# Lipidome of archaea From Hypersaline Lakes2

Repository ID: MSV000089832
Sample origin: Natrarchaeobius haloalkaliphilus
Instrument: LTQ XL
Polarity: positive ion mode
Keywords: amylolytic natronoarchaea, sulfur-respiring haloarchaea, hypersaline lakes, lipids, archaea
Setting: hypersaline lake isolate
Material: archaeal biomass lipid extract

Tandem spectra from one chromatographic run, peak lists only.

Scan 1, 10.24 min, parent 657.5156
211.1883   31
215.2369   449
297.2760   71
339.2997   49
425.3623   56
429.3565   260
430.4939   52
443.3466   999
444.5205   164
511.3856   141
553.3536   53
557.4294   55
571.4254   472
572.4022   85
621.4978   116
622.5644   38
639.4106   86
640.4124   31

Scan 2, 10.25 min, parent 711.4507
281.2525   86
367.2344   450
368.4001   149
453.2700   864
454.3946   206
455.4076   84
539.3570   681
540.3010   188
625.3858   999
626.3978   287
627.3790   61
673.9545   52
691.4936   116
692.2930   134
693.2554   150
694.4044   87
695.5021   59
709.5084   296

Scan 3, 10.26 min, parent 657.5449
215.1635   434
216.2764   44
229.1125   82
297.3124   73
339.3168   44
425.3366   83
429.3073   282
430.3837   52
443.3305   999
444.3545   208
511.4624   131
512.5840   39
553.3865   57
557.3454   65
571.3666   458
572.4241   106
621.4570   88
639.4877   102

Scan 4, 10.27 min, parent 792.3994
241.0584   172
326.9080   364
345.1762   181
407.4814   146
412.4973   139
413.1458   202
431.1613   349
498.9829   419
517.1595   315
585.0932   429
603.2451   250
671.1812   363
689.2095   408
756.9326   258
757.6699   819
758.6349   125
775.2159   999
776.2803   244

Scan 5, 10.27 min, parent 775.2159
240.7990   134
326.6892   316
345.2539   177
412.7473   500
431.3145   619
498.3360   174
498.9871   513
517.3040   383
584.0937   183
584.9907   919
585.9210   138
603.3187   421
671.0355   999
672.1917   110
689.1760   853
755.1913   179
756.5452   209
757.2344   222

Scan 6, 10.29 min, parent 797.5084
281.1390   68
367.1512   153
368.4042   65
453.2094   723
454.1652   117
539.3262   762
540.3550   189
625.2471   724
626.4240   165
711.4070   999
712.4656   397
713.4984   90
760.1467   71
761.2713   87
777.4886   84
778.4138   109
779.4395   70
795.6739   95

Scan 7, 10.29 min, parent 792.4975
240.9097   173
327.0734   287
345.1285   143
412.8990   312
431.1595   366
499.0566   355
517.1634   366
584.9499   496
586.1238   129
603.1691   255
671.1241   362
671.9586   128
689.2365   378
690.2761   121
757.4952   993
758.6054   185
775.1363   999
776.2238   316

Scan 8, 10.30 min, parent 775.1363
241.0370   171
327.2353   159
345.0931   127
412.1757   77
413.0247   197
431.1520   337
497.9339   121
498.9520   787
517.2044   431
584.8814   999
585.9091   118
603.2938   304
670.1044   219
670.9442   927
689.2530   793
755.2413   64
756.2911   69
757.0300   368

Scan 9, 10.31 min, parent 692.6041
657.4969   999
658.4885   350
675.3835   173
676.4229   36

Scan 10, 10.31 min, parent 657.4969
215.1480   467
216.2236   31
229.2309   67
297.2831   69
339.2522   42
357.2450   40
425.4156   85
429.2475   248
430.3015   41
443.2997   999
444.3644   209
511.4215   171
553.4307   67
557.3984   62
571.3862   467
572.3280   115
621.4907   122
639.5157   100

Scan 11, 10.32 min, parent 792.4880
240.9532   170
326.9994   335
345.0598   195
412.9047   332
431.2092   402
499.0292   439
517.1851   369
585.1264   438
603.1204   267
670.5710   126
671.2245   364
689.2410   363
690.4134   155
757.0683   225
757.6754   716
758.6418   168
775.1702   999
776.1859   314

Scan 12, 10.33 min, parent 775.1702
240.7423   39
327.1124   153
345.1731   210
412.7453   250
431.2613   300
498.1562   93
498.8870   505
517.2235   447
584.2120   40
584.9031   697
603.3509   362
669.6890   35
671.0053   999
689.2444   823
690.2012   42
756.5400   70
757.1442   193
758.0264   59

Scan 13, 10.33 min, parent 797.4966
281.1025   71
367.2609   114
368.3663   57
453.2090   669
454.3455   146
539.2938   742
540.3481   224
625.3737   649
626.4188   230
627.5690   52
711.4282   999
712.5422   381
713.4883   68
760.7033   93
761.6567   44
777.7563   72
778.4205   110
795.6774   76

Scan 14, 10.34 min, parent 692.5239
657.4940   999
658.5184   328
674.8719   27
675.4833   147
676.3665   37

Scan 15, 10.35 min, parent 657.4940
179.2216   40
215.1786   460
216.2351   45
229.2453   74
297.3549   79
425.4603   102
429.3836   240
430.3803   43
443.3623   999
444.4598   168
511.4566   125
512.5091   38
553.5150   50
557.4225   52
571.3903   470
572.4951   130
621.4583   108
639.4461   67

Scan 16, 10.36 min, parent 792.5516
240.8796   177
326.9856   332
345.3239   194
412.8398   255
431.1545   393
498.9105   451
499.9753   122
517.1865   354
584.9582   557
603.1846   261
671.0865   470
689.2443   474
690.3012   118
756.9892   182
757.6516   652
758.7319   174
775.1479   999
776.1648   332

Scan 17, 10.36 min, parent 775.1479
240.8982   155
327.1356   230
345.1364   115
412.1321   88
412.9875   191
431.1738   400
497.9343   62
499.0569   639
517.1362   488
584.2256   95
584.9929   913
603.1622   380
671.0062   999
672.0727   56
689.1466   988
690.1780   91
755.8624   92
756.8863   326

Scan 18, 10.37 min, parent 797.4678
281.1765   19
367.2242   48
368.4433   17
453.2328   256
454.2900   48
539.2769   306
540.3022   80
625.3375   220
626.4388   84
711.4058   369
712.4904   147
713.5029   27
759.6016   14
760.5880   30
777.7227   17
778.4877   26
779.4182   18
797.4662   999

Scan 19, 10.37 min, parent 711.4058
280.9297   105
282.2441   17
367.2039   494
368.3347   17
453.3663   942
454.4193   86
539.3835   687
540.3077   250
541.1592   109
625.3647   999
626.4717   430
627.2245   58
700.5865   20

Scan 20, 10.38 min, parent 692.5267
657.4807   999
658.4981   326
673.6413   13
675.4221   171
676.4910   41

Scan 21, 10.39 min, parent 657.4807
179.0757   34
215.1967   426
229.2372   69
297.3392   78
339.3292   39
425.4208   91
429.2774   200
430.3294   39
443.3444   999
444.4306   171
511.3389   149
512.4156   37
553.3830   46
557.4558   36
571.4188   444
572.5024   94
621.4236   105
639.4849   93

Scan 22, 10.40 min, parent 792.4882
241.0042   161
326.9227   406
345.1039   232
412.9042   369
431.2271   446
498.2544   187
498.9844   425
517.2193   426
585.0251   574
603.2812   344
670.9893   468
672.0716   163
689.2203   421
756.9849   377
757.6321   503
758.4920   157
775.2780   999
776.2288   309

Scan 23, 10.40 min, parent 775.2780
240.9911   125
259.1617   62
326.1859   106
327.1303   207
345.2133   86
412.4041   66
413.0634   238
431.1445   313
498.7067   383
517.3057   482
584.8669   800
586.0633   85
603.2463   317
604.2011   65
670.8228   999
672.0308   90
689.2108   690
757.0447   200

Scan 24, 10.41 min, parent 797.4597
281.2322   98
367.1918   158
368.3395   34
453.2581   703
454.2784   169
539.3854   776
540.3818   211
625.3932   698
626.4448   243
627.4382   40
692.2000   33
711.4939   999
712.4061   303
713.3233   62
760.6102   39
761.6278   34
778.0760   175
795.4874   32

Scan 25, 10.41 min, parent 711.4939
195.2387   42
281.3209   95
282.3281   41
367.0885   380
368.2856   34
453.2436   936
454.4451   145
455.5580   73
539.3272   745
540.3674   499
541.2971   17
625.4315   999
626.3699   273
627.6413   26

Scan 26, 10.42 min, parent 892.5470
241.0397   209
326.9743   296
340.9490   207
426.8172   211
498.8811   323
512.9254   419
517.1998   241
531.2307   333
598.9072   374
617.2518   268
684.9866   401
703.2074   217
770.9002   340
789.2824   240
857.5485   999
858.5833   405
875.2576   717
876.2650   220

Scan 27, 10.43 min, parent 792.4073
241.0733   164
326.9482   417
345.1218   180
412.9680   258
431.1530   432
498.4188   130
499.1220   458
517.1936   377
584.9619   566
603.2688   293
670.3760   112
671.0826   393
689.2731   460
690.2701   153
757.0580   225
757.6954   491
775.2390   999
776.2270   325

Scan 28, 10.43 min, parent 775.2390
259.1578   58
326.8641   279
345.1378   138
412.8138   281
431.2136   397
499.3376   144
517.2770   386
584.1375   130
584.9818   671
585.8795   60
603.2689   372
669.6320   54
670.9133   999
671.8074   85
689.2567   886
756.5040   79
757.2202   296
758.2665   92

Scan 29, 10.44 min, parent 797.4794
281.1827   93
367.2955   134
368.2032   39
453.2217   688
454.3126   133
539.3384   768
540.3640   203
541.4485   44
625.4182   673
626.3714   175
627.4598   32
692.1855   42
711.4812   999
712.4527   286
713.4052   52
760.5555   29
778.0458   99
779.1476   28

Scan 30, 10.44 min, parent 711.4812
195.1953   13
281.2177   68
367.3387   547
368.2066   191
453.2035   719
454.3945   181
539.3868   788
540.1483   31
541.5307   137
625.4282   999
626.6471   144
627.4061   154

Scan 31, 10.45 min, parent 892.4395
326.9587   486
345.2589   298
412.9395   273
426.8442   269
431.2596   329
498.7783   273
512.8854   495
517.2277   329
531.2278   392
599.0804   501
617.2718   398
684.9761   646
770.9648   423
789.2719   359
857.5812   999
858.6495   353
875.0870   799
876.1491   363

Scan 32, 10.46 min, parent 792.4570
241.0510   201
326.9797   475
345.1234   204
412.8428   444
431.1573   464
498.9221   567
517.2067   410
584.2167   163
584.9515   529
585.9755   124
603.2512   298
671.0145   452
671.9946   117
689.2361   491
690.3677   147
757.4685   599
775.2078   999
776.3328   270

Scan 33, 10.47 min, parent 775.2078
240.9408   173
327.1072   181
345.1504   286
412.2451   103
412.9119   164
431.2411   466
498.7608   419
517.1605   433
518.0227   71
582.3983   46
583.9290   60
584.9093   898
586.1519   77
603.2083   287
670.9490   999
672.0273   94
689.2117   704
757.0341   421

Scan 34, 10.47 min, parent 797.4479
281.2310   97
367.2817   154
368.3188   32
453.3085   778
454.3722   179
539.3643   803
540.4373   205
625.3914   720
626.4205   249
627.3824   48
692.3152   54
711.4608   999
712.3819   461
713.4277   65
760.6928   63
778.1852   112
779.1646   36
795.7394   37

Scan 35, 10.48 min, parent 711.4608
281.2093   118
367.2399   326
368.2933   83
453.2113   709
454.2015   84
539.3073   456
540.3922   186
541.5735   54
625.3026   999
626.3099   223
627.5389   169

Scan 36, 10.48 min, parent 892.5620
326.9766   355
340.8392   260
426.9730   279
431.2668   297
445.2294   262
498.8899   344
512.7969   534
517.2458   346
531.2397   435
598.9319   589
617.2112   311
685.0339   594
771.0187   414
789.1509   302
857.6233   999
858.6972   360
875.1683   958
876.2050   276

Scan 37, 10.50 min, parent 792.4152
240.9928   191
327.0602   340
345.1015   169
412.9593   242
431.2106   364
499.0052   404
517.2288   324
584.3360   111
585.0162   450
586.0594   113
603.2249   260
670.9101   419
672.0157   108
689.2943   388
690.2714   156
757.4509   594
775.1682   999
776.2416   265

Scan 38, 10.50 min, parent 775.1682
240.9289   77
326.8057   343
345.2109   231
412.9308   266
431.2881   438
498.4036   279
499.0727   439
517.1484   550
584.3215   71
584.9782   832
586.0053   48
603.2693   370
604.0299   50
670.4936   264
671.1179   999
689.2766   772
756.4642   172
757.1271   298

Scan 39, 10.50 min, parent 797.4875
281.2704   27
367.1249   50
453.2474   230
454.3408   55
519.3749   14
539.2911   250
540.3967   84
625.3333   234
626.3947   79
627.4528   17
711.4428   308
712.4675   112
713.4739   22
760.0339   12
760.7036   16
777.6754   17
778.3050   28
797.4839   999

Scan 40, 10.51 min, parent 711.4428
281.1500   78
367.1800   278
368.1509   55
453.3265   853
455.4081   22
539.4042   586
540.4458   65
541.6083   12
625.4764   999
626.4327   251
627.6863   31

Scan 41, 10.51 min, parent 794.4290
241.0649   146
327.1242   284
345.0848   177
412.9650   273
431.1626   375
498.8702   425
499.8764   136
517.1580   311
585.0913   540
603.2495   261
670.9673   397
671.9789   160
689.2917   388
690.2831   150
757.5474   511
758.5892   199
775.1916   999
776.2227   461

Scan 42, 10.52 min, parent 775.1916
326.2861   76
327.0867   360
345.2765   276
412.4246   272
413.1644   152
431.2780   498
498.8687   650
499.6832   107
517.3139   671
584.2772   126
584.9758   999
586.1190   85
603.3514   426
670.2788   149
670.8975   982
672.0691   101
689.3282   777
756.9752   437

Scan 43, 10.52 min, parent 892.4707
326.9795   506
412.9401   342
426.8722   366
431.3187   396
445.2971   424
498.8726   349
512.8422   656
517.3131   445
531.2702   496
598.8931   875
617.3389   512
684.9903   845
703.1035   320
771.0643   363
789.1725   440
857.6142   786
858.6445   332
875.3835   999

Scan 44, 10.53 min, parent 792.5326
240.9036   199
326.9446   358
345.2169   199
412.9312   316
431.2112   418
498.9349   450
517.1809   329
585.0159   500
586.1252   134
603.2192   276
671.0826   423
672.0719   121
689.1439   458
690.1927   126
757.4709   649
758.7484   103
775.1650   999
776.1935   317

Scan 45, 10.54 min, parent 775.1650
241.0001   148
326.9554   173
345.1488   194
413.2203   121
431.1865   487
432.3009   36
498.8467   566
517.2271   437
584.4903   423
585.1458   576
586.0178   45
602.8162   42
603.4339   239
670.1810   122
670.8976   999
671.9219   87
689.3246   749
756.9709   333

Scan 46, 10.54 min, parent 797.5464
281.2808   76
367.2040   159
368.2457   32
453.2484   698
454.2895   160
539.3303   822
540.2715   191
541.4623   39
625.3619   735
626.3904   206
627.4820   63
673.9722   35
711.4061   999
712.4247   385
713.5544   79
760.7119   40
777.9287   71
778.6015   78

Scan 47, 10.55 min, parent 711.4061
281.1238   160
367.2220   460
368.2784   16
453.2967   849
454.3925   261
455.0554   46
539.2770   999
540.1357   106
625.2764   953
626.5779   249

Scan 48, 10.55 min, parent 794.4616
240.9296   166
326.9850   300
345.1877   173
412.9912   248
431.1296   322
498.9677   377
500.0027   146
517.1588   364
585.0936   384
586.0798   166
603.2369   247
671.0157   409
689.2078   334
690.2811   165
757.4472   558
758.5759   164
775.2270   999
776.2426   456

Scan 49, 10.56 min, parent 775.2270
240.9268   61
326.2375   60
327.0886   102
345.1820   104
412.7681   200
431.3056   251
498.8165   420
517.2813   299
584.0445   86
584.9122   613
585.9930   46
603.2785   347
670.9844   999
672.0276   66
689.2917   442
690.4161   52
756.9851   212
757.6791   62

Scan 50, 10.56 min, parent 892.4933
241.0581   350
326.9174   348
340.9355   470
345.1552   341
413.0410   276
426.9382   295
431.2122   338
498.8585   299
513.0140   514
517.2591   339
531.1006   509
599.0885   509
617.1505   381
684.8690   787
771.0645   355
789.2234   428
857.4006   999
875.1395   871

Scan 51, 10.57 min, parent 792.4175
241.0506   172
327.0452   367
345.2392   264
412.2181   123
412.9383   304
431.2182   406
498.8472   569
517.3007   399
584.8391   597
586.0211   130
603.2786   324
671.0887   420
672.0016   156
689.1983   455
690.2536   162
757.4654   663
775.1883   999
776.1376   300

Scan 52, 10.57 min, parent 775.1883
241.0554   95
326.8864   341
345.1420   146
412.8904   345
431.1396   534
498.2737   197
498.9913   598
517.2988   542
584.4200   251
585.0803   734
603.2007   404
670.2180   196
670.9591   999
688.8072   200
689.4120   599
690.3360   70
756.6789   250
757.4187   145

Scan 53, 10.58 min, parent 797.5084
281.1707   73
367.2438   109
453.2419   713
454.2534   136
539.2703   726
540.3008   199
625.4073   688
626.4672   203
627.3721   38
692.3693   37
711.3709   999
712.4100   372
713.6002   60
759.8978   30
760.5544   33
778.2700   90
779.3348   31
795.7059   51

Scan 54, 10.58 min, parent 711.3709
196.1680   12
281.0701   104
367.1749   361
368.2275   11
453.2480   466
454.3434   215
539.3215   751
540.2567   102
541.2048   49
625.3297   999
626.5115   255
627.3141   78
700.5334   29

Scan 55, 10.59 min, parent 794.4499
240.9932   158
327.0492   287
345.1841   185
412.9603   272
431.1816   392
499.0278   425
517.1528   314
585.0016   500
586.0529   128
603.2176   227
671.0536   379
672.0297   151
689.2260   380
690.2512   137
757.4498   602
758.6230   146
775.2554   999
776.2845   371

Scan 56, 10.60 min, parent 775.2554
240.8957   130
327.0025   191
345.1273   131
412.4647   152
413.2141   181
431.2512   284
498.3735   66
499.0491   356
517.2186   406
584.1809   104
584.9430   675
603.2050   386
671.0246   999
672.2336   145
689.1920   675
690.3420   95
756.7346   229
757.3391   164

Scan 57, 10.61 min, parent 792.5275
240.9512   170
326.9070   380
345.1880   189
412.8481   322
431.1920   412
498.8798   462
517.2049   337
585.0196   427
586.1428   143
603.2374   285
670.3594   121
671.0828   434
672.1569   119
689.1265   444
757.4508   644
758.5627   121
775.1705   999
776.1891   330

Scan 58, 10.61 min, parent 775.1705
241.0020   138
326.8224   379
345.2328   256
412.9905   377
431.2482   619
497.9257   95
498.9591   584
517.1772   614
584.1677   156
584.9490   949
585.8912   80
603.2753   432
670.3255   281
671.0829   999
672.0186   125
689.1465   803
756.4400   95
757.1331   310

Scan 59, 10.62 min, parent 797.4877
281.2084   69
367.1768   179
368.2717   61
453.2018   685
454.2560   131
539.2398   831
540.3235   279
541.3604   61
625.3627   731
626.4294   238
627.4068   67
711.4468   999
712.4421   367
713.5208   78
760.3829   66
777.5540   38
778.2585   121
795.6340   64

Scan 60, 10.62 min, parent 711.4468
281.2768   148
367.3461   383
368.3787   31
453.3648   511
454.2932   114
455.2530   61
539.4346   595
540.3869   106
625.4598   999
626.5156   318
